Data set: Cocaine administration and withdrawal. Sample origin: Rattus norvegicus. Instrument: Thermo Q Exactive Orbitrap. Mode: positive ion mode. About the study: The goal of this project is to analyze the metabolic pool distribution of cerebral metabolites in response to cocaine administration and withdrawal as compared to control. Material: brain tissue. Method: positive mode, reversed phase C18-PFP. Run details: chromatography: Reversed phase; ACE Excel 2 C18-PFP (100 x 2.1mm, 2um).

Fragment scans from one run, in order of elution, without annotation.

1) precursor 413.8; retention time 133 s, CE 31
strong (>30%): 205.1 209.1
medium (5-30%): 188.1 191.2 192.2 210.1

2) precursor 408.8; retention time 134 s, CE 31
strong (>30%): 188.1 205.1

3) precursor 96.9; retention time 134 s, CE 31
strong (>30%): 69.3

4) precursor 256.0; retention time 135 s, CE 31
strong (>30%): 239.1

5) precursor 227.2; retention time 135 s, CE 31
strong (>30%): 209.1
medium (5-30%): 100.2

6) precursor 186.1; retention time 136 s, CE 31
strong (>30%): 110.1 167.1 168.2 169.1
medium (5-30%): 111.2 123.1 126.2 129.2 139.1 140.2 141.1 143.1 149.1 151.1 153.1 157.0 158.1 170.0
weak (<5%): 95.1 121.2 125.2 138.2 142.2 154.2 155.1 159.1

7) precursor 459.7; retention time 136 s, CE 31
strong (>30%): 156.2 368.2 446.1 450.6
medium (5-30%): 377.2 393.8 395.3 401.3 412.4 413.3 414.2 421.6 426.5 427.2 438.5 441.3 443.1 443.8 449.3
weak (<5%): 226.2 341.4 349.3 351.7 352.5 356.2 358.4 362.2 389.2 422.4 442.5 451.7 459.9

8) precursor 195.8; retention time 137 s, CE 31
strong (>30%): 163.9
medium (5-30%): 137.1 151.1 154.1 177.1 178.1
weak (<5%): 70.2 89.1 133.0

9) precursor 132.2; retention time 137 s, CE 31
strong (>30%): 86.1

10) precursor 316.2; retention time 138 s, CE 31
strong (>30%): 102.1
medium (5-30%): 123.2 184.1
weak (<5%): 115.1 128.2 133.0 255.0

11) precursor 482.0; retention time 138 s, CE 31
strong (>30%): 467.2 470.0
medium (5-30%): 175.2 228.0 241.3 258.1 276.1 288.2 315.3 364.9 373.2 407.7 416.3 422.0 427.4 441.3 442.5 448.2 455.5 461.5 468.2 471.1 475.9
weak (<5%): 214.3 287.2 298.0 347.6 356.1 413.3 428.5 436.4 444.3 456.4 464.5

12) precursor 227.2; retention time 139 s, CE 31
strong (>30%): 209.2
medium (5-30%): 100.1
